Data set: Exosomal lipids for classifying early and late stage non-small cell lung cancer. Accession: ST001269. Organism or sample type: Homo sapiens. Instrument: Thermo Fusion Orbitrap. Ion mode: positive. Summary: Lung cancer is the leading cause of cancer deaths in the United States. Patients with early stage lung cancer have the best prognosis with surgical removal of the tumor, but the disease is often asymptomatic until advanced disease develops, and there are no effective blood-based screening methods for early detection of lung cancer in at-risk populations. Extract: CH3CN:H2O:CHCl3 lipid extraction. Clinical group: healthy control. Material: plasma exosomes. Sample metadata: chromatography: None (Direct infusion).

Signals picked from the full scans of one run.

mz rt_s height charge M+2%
663.855 546 3.8e4 - -
227.955 546 3.7e4 - -
737.167 546 3.6e4 - -
336.927 546 3.6e4 - -
595.868 546 3.3e4 - -
641.837 546 3.3e4 - -
218.920 546 2.8e4 - -
239.162 551 4.5e4 - -
554.463 551 3.7e4 - -
281.211 551 3.0e4 - -
438.503 551 2.7e4 - -
694.496 557 1.7e5 - -
505.174 557 4.6e4 - -
601.192 557 4.0e4 - -
242.248 557 3.3e4 - -
610.540 562 3.5e4 - -
251.185 578 2.7e4 - -
1215.393 589 4.7e4 - -
628.383 589 4.6e4 - -
357.236 589 4.0e4 - -
255.123 600 3.6e4 - -
213.149 600 3.4e4 - -
604.566 600 3.3e4 - -
1215.466 605 5.4e4 - -
223.169 611 4.1e4 - -
